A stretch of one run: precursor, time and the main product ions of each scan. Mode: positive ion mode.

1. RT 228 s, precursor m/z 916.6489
<mz_array>184.0730 581.2747 632.3301 639.4888 688.3932 817.5466 840.5595 854.5064 856.4767 856.5116 858.5760 898.5493 898.6354 899.4993</mz_array>
<intensity_array>0.35 0.09 0.38 0.09 0.20 0.85 0.35 0.17 0.14 0.16 1.00 0.08 0.34 0.11</intensity_array>

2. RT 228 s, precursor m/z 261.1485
<mz_array>98.9753 99.9825 99.9910 116.9873 140.0045 141.0112 141.0375 158.9996 159.0473 160.0033 160.0349 160.0424 201.0226 226.1936</mz_array>
<intensity_array>1.00 0.16 0.08 0.09 0.28 0.10 0.27 0.48 0.21 0.29 0.11 0.21 0.16 0.17</intensity_array>

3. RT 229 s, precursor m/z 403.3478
<mz_array>86.1038 146.1027 159.1204 184.0738 193.1932 213.1589 275.2342 293.2480 367.3227 368.3437 385.3324 385.3458 386.3492 403.3492</mz_array>
<intensity_array>0.02 0.02 0.03 0.05 0.04 0.03 0.03 0.12 0.09 0.03 0.03 0.09 0.05 1.00</intensity_array>

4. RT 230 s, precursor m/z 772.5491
<mz_array>184.0730 754.5375 772.5474</mz_array>
<intensity_array>0.24 1.00 0.68</intensity_array>

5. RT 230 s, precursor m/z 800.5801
<mz_array>149.0237 184.0727 391.2844 392.2863 393.2912 632.4275 764.5608 782.5648 800.5786</mz_array>
<intensity_array>0.05 0.28 0.12 0.22 0.10 0.14 0.48 1.00 0.94</intensity_array>

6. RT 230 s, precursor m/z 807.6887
<mz_array>184.0740 369.3655 392.2835 399.3298 400.2582 407.3490 417.1601 417.3803 425.3558 535.1971 678.3398 789.5275 789.5599 807.6789</mz_array>
<intensity_array>0.16 0.06 0.06 0.05 0.05 0.15 0.05 0.08 0.29 0.07 0.08 0.13 0.17 1.00</intensity_array>

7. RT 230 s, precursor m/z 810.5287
<mz_array>184.0724 627.4609 750.3151 751.4478 792.5427 810.5229</mz_array>
<intensity_array>0.05 0.14 0.01 0.19 0.02 1.00</intensity_array>

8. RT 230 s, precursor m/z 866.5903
<mz_array>184.0731 830.5692 848.5765 866.5829</mz_array>
<intensity_array>0.17 0.45 0.57 1.00</intensity_array>

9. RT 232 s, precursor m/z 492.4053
<mz_array>102.1280 251.0444 307.1089 363.1718 419.2350 475.2952 492.4027</mz_array>
<intensity_array>1.00 0.08 0.15 0.42 0.30 0.53 0.44</intensity_array>

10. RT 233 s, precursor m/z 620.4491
<mz_array>230.2482 369.3523 370.3564 603.4096 620.4463</mz_array>
<intensity_array>0.12 1.00 0.08 0.08 0.29</intensity_array>

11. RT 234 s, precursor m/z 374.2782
<mz_array>81.0717 88.1093 357.2087 357.2354 357.2741 357.2941 357.3115 374.2761</mz_array>
<intensity_array>0.04 0.05 0.03 0.08 0.05 0.03 0.05 1.00</intensity_array>

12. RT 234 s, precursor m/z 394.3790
<mz_array>59.0622 149.0231 150.0244 151.0270 152.0289 169.0433 195.1231 261.1492 377.3270 394.3784</mz_array>
<intensity_array>1.00 0.18 0.19 0.15 0.07 0.07 0.17 0.05 0.10 0.53</intensity_array>

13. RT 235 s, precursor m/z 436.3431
<mz_array>71.0891 100.1143 149.0238 167.0332 184.0680 249.2132 278.2135 279.1627 294.2037 374.2632 375.9046 376.2878 391.2805 436.3384</mz_array>
<intensity_array>0.07 0.04 0.30 0.10 0.14 0.06 0.25 0.08 0.15 0.04 0.06 0.10 0.48 1.00</intensity_array>

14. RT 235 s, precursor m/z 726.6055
<mz_array>149.0235 167.0296 261.1494 279.1601 335.2148 391.2836 393.7768 416.2992 726.6147</mz_array>
<intensity_array>0.38 0.04 0.06 0.13 0.04 1.00 0.04 0.05 0.06</intensity_array>

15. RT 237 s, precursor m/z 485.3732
<mz_array>59.0629 172.9771 190.9884 214.9962 231.0700 232.9402 233.0340 320.9858 389.0273 411.2749 425.3424 425.3721 468.3036 485.3704</mz_array>
<intensity_array>0.22 0.04 0.04 0.07 0.02 0.01 0.01 0.01 0.02 0.04 0.01 0.02 0.02 1.00</intensity_array>

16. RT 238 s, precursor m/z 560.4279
<mz_array>369.3520 560.4268</mz_array>
<intensity_array>1.00 0.21</intensity_array>

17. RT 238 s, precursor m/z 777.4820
<mz_array>184.0743 217.1563 219.1737 524.2781 592.2751 648.3303 704.3963 732.4288 742.4340 742.4622 758.5512 759.5320 759.5649 777.4847</mz_array>
<intensity_array>0.18 0.07 0.41 0.30 0.07 0.39 0.09 0.10 0.06 0.07 0.11 0.10 0.58 1.00</intensity_array>

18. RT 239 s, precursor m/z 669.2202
<mz_array>59.0638 219.1785 279.0843 279.0973 370.3716 384.3300 398.9481 652.3452 652.3758 669.2225</mz_array>
<intensity_array>0.23 0.07 0.04 0.23 0.07 0.05 0.09 0.12 0.09 1.00</intensity_array>

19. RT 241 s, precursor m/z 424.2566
<mz_array>57.0743 89.0590 108.9784 133.0851 136.9719 149.0213 164.9665 182.9776 239.1500 295.1028 407.2261 407.3117 407.3428 424.2522</mz_array>
<intensity_array>0.07 0.07 0.07 0.12 0.67 0.11 0.52 0.92 0.31 0.50 1.00 0.20 0.18 0.32</intensity_array>

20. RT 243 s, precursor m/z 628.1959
<mz_array>207.0324 223.0647 267.0007 281.0519 297.0861 341.0193 355.0690 369.3510 371.1023 429.0913 445.1194 593.1570 611.4378 628.1970</mz_array>
<intensity_array>0.06 0.26 0.13 0.18 0.09 0.22 0.90 0.14 1.00 0.17 0.33 0.07 0.07 0.79</intensity_array>

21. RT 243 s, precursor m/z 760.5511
<mz_array>184.0729 742.5364 760.5504</mz_array>
<intensity_array>0.26 1.00 0.65</intensity_array>

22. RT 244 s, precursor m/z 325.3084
<mz_array>71.0874 83.0902 85.1047 95.0886 98.9755 100.1137 113.1329 121.1071 163.1434 180.1755 208.1704 226.1801 308.2602</mz_array>
<intensity_array>0.07 0.05 0.08 0.05 0.05 0.04 0.06 0.24 0.07 0.06 1.00 0.20 0.34</intensity_array>

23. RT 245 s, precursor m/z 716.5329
<mz_array>113.1314 149.0218 177.0905 326.3423 367.3343 369.3476 369.3560 370.3606 383.3386 391.2848 582.3461 656.3918 663.4545 716.5296</mz_array>
<intensity_array>0.03 0.10 0.18 0.23 0.03 0.03 0.05 0.02 0.02 0.27 0.05 0.02 0.02 1.00</intensity_array>

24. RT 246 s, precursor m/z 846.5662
<mz_array>184.0738 810.5947 828.5508 846.5652</mz_array>
<intensity_array>0.17 0.04 0.73 1.00</intensity_array>

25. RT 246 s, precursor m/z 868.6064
<mz_array>184.0721 478.3908 742.5079 832.5824 850.5927 868.5944</mz_array>
<intensity_array>0.18 0.03 0.02 0.51 0.60 1.00</intensity_array>

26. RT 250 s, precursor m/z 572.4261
<mz_array>182.1913 367.3357 369.3519 383.3325 384.3356 414.2673 555.2917 555.4116</mz_array>
<intensity_array>0.06 0.12 1.00 0.17 0.19 0.08 0.09 0.05</intensity_array>

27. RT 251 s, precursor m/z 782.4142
<mz_array>184.0730 383.3319 599.4695 723.4600 747.5483 764.5458 765.4363 765.5327 782.4144</mz_array>
<intensity_array>0.17 0.02 0.01 0.01 0.01 0.07 0.01 0.01 1.00</intensity_array>

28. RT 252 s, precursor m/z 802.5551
<mz_array>184.0730 784.5730 802.5573</mz_array>
<intensity_array>0.10 0.54 1.00</intensity_array>

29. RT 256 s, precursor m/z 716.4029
<mz_array>119.0860 285.1698 369.3533 370.3492 431.2233 539.2774 563.2905 565.3033 656.3959 663.4955 674.3994 699.3718 699.4203 716.4003</mz_array>
<intensity_array>0.24 0.08 0.14 0.12 0.22 0.08 0.14 0.42 0.20 0.10 0.10 0.99 0.08 1.00</intensity_array>

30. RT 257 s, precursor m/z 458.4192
<mz_array>88.1139 165.0907 217.0446 217.0575 221.1504 245.1515 273.1098 329.1756 369.2449 385.2373 398.2918 441.2873 441.3014 441.3713</mz_array>
<intensity_array>0.31 0.09 0.21 0.08 0.12 0.09 0.21 1.00 0.19 0.93 0.45 0.22 0.54 0.08</intensity_array>

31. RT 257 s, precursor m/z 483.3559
<mz_array>59.0634 214.9923 232.9982 259.1733 283.1771 285.1835 313.1758 341.2437 353.2187 362.9949 369.2434 423.2809 425.3045 483.3574</mz_array>
<intensity_array>0.30 0.07 0.15 0.15 0.23 0.08 0.22 0.11 0.09 0.23 0.45 0.16 0.58 1.00</intensity_array>

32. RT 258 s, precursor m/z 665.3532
<mz_array>119.0859 133.0639 235.1502 237.1661 279.1259 369.3523 370.3593 605.4146 607.4512 648.4503 665.3455</mz_array>
<intensity_array>0.21 0.34 0.03 0.34 0.27 0.21 0.17 0.22 0.40 0.22 1.00</intensity_array>

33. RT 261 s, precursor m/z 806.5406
<mz_array>184.0741 416.3184 756.5549 788.5360 789.5414 806.5434</mz_array>
<intensity_array>0.13 0.01 0.04 0.23 0.01 1.00</intensity_array>

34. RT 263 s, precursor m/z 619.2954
<mz_array>117.0117 368.3441 369.3489 370.3582 384.3339 398.3733 398.3931 563.2087 563.2324 589.2794 589.3062 601.4656 602.4733 619.2946</mz_array>
<intensity_array>0.03 0.03 0.07 0.13 0.02 0.02 0.03 0.04 0.03 0.08 0.02 0.02 0.03 1.00</intensity_array>

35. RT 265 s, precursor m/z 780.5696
<mz_array>184.0735 383.3332 579.4977 597.5068 721.4983 762.5471 778.0666 780.5702</mz_array>
<intensity_array>0.03 0.01 0.01 0.13 0.12 0.02 0.01 1.00</intensity_array>

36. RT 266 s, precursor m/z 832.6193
<mz_array>184.0723 756.5538 774.5637 782.5728 800.5832 814.5454</mz_array>
<intensity_array>0.24 1.00 0.60 0.04 0.06 0.08</intensity_array>

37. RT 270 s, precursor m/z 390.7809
<mz_array>149.0235 167.0339 184.0736 279.1600 390.7827</mz_array>
<intensity_array>1.00 0.16 0.08 0.08 0.06</intensity_array>

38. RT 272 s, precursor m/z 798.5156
<mz_array>184.0736 780.5540</mz_array>
<intensity_array>0.22 1.00</intensity_array>

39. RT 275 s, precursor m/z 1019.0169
<mz_array>344.3510 681.6840 1019.0197</mz_array>
<intensity_array>1.00 0.82 0.17</intensity_array>

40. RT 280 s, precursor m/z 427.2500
<mz_array>88.1109 164.9861 179.0016 180.9783 194.9980 196.9730 247.0660 261.0813 263.0639 265.0743 279.1090 367.1695 371.2455 410.4135</mz_array>
<intensity_array>0.24 0.45 1.00 0.38 0.68 0.28 0.77 0.12 0.25 0.14 0.15 0.17 0.42 0.35</intensity_array>

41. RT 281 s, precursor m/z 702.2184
<mz_array>207.0325 223.0631 266.9955 281.0544 341.0133 355.0702 369.3486 371.1024 429.0915 445.1217 643.2769 644.2901 651.1484 667.1761</mz_array>
<intensity_array>0.14 0.22 0.28 0.25 0.10 0.72 0.17 0.75 0.43 0.51 0.15 1.00 0.10 0.19</intensity_array>

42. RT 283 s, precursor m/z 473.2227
<mz_array>147.0209 361.0970 361.1919 417.1592 417.2556 473.2220</mz_array>
<intensity_array>0.09 0.07 0.06 1.00 0.05 0.34</intensity_array>

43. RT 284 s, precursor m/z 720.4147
<mz_array>83.0872 100.1125 184.0723 621.3051 660.2656 678.2736 702.4818 702.5671 720.4136</mz_array>
<intensity_array>0.01 0.07 0.04 0.09 0.02 0.01 0.02 0.01 1.00</intensity_array>

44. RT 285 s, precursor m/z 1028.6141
<mz_array>565.2478 621.3091 638.3353 1028.6123</mz_array>
<intensity_array>0.08 1.00 0.38 0.12</intensity_array>

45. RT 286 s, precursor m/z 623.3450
<mz_array>223.0514 224.0552 279.1134 280.1180 281.1214 336.1812 337.1838 454.1253 455.1282 509.1880 510.1888 511.1926 566.2506 567.2545</mz_array>
<intensity_array>0.14 0.12 0.11 0.14 0.08 0.12 0.10 0.21 0.23 0.08 0.47 1.00 0.21 0.81</intensity_array>

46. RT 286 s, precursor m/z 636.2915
<mz_array>223.0479 273.2535 369.3446 383.3328 454.1328 455.1243 510.1899 511.1994 621.2941 621.3177</mz_array>
<intensity_array>0.39 0.10 0.22 0.34 0.25 0.12 0.26 0.13 1.00 0.15</intensity_array>

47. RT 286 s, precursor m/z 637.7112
<mz_array>223.0520 271.2054 279.1147 335.1774 453.1235 509.1851 565.2479 621.3088</mz_array>
<intensity_array>0.07 0.06 0.08 0.10 0.13 0.40 0.33 1.00</intensity_array>

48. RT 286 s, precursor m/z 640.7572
<mz_array>223.0520 280.1179 336.1804 337.1833 454.1264 455.1289 510.1890 511.1916 566.2519 567.2544 622.3141 623.3162 624.3260</mz_array>
<intensity_array>0.05 0.05 0.06 0.05 0.08 0.09 0.21 0.36 0.09 0.34 0.05 1.00 0.04</intensity_array>

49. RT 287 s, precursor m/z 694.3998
<mz_array>74.0986 253.2534 369.3392 509.1728 579.5353 621.3115 621.3400 641.4928 677.4963 694.3987</mz_array>
<intensity_array>0.08 0.01 0.01 0.03 0.18 0.14 0.02 0.01 0.01 1.00</intensity_array>

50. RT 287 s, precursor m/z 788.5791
<mz_array>184.0729 770.5701 788.5812</mz_array>
<intensity_array>0.20 1.00 0.49</intensity_array>

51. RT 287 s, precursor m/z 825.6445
<mz_array>184.0733 807.5742</mz_array>
<intensity_array>0.27 1.00</intensity_array>

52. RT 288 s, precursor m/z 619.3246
<mz_array>184.0765 337.1733 370.3554 383.3354 386.3442 453.1223 542.4214 565.2418 602.4453</mz_array>
<intensity_array>0.16 0.07 1.00 0.41 0.15 0.08 0.22 0.09 0.14</intensity_array>

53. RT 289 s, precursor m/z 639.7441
<mz_array>223.0517 272.2090 279.1145 280.1179 335.1772 336.1810 453.1224 454.1261 509.1842 510.1874 565.2471 566.2493 622.3109 623.3367</mz_array>
<intensity_array>0.09 0.09 0.10 0.09 0.11 0.14 0.12 0.17 0.27 0.45 0.13 0.53 1.00 0.13</intensity_array>

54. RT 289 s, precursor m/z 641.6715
<mz_array>511.1911 512.1938 567.2521 568.2554 624.3190</mz_array>
<intensity_array>0.12 0.17 0.05 0.16 1.00</intensity_array>

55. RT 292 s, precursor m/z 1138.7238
<mz_array>565.2500 621.3110 638.3372 1138.7190</mz_array>
<intensity_array>0.05 1.00 0.53 0.21</intensity_array>

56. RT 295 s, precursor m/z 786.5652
<mz_array>184.0732 367.3347 369.3515 751.5493 768.5852</mz_array>
<intensity_array>0.31 0.15 0.16 0.05 1.00</intensity_array>

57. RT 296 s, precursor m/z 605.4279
<mz_array>367.3371 368.3224 369.3524 383.3280 383.3390 493.1857 545.3612 549.2441 549.2661 570.4089 570.4409 587.5069 588.3436 605.4199</mz_array>
<intensity_array>0.03 0.05 0.04 0.14 0.09 0.03 0.15 0.12 0.04 0.03 0.04 0.03 0.04 1.00</intensity_array>

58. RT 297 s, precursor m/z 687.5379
<mz_array>184.0735 369.3510 370.3576 627.3196 645.3298 646.3043 687.5427</mz_array>
<intensity_array>0.36 0.05 0.05 0.93 0.62 0.10 1.00</intensity_array>

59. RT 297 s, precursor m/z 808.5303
<mz_array>184.0729 772.5497 790.5732</mz_array>
<intensity_array>0.31 0.06 1.00</intensity_array>

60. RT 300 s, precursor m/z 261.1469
<mz_array>98.9755 98.9906 99.9787 140.0054 141.0085 141.0382 158.9981 159.0309 159.9986 177.0103 226.1799 244.1382</mz_array>
<intensity_array>1.00 0.21 0.46 0.37 0.31 0.05 0.27 0.19 0.50 0.06 0.20 0.07</intensity_array>

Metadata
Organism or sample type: Rattus norvegicus
This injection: material: plasma; time: 52 weeks of diet; treatment: caloric restriction 40%; method: reversed phase LC-QTOF; feeding state: Fed; genotype: high capacity runner
Title: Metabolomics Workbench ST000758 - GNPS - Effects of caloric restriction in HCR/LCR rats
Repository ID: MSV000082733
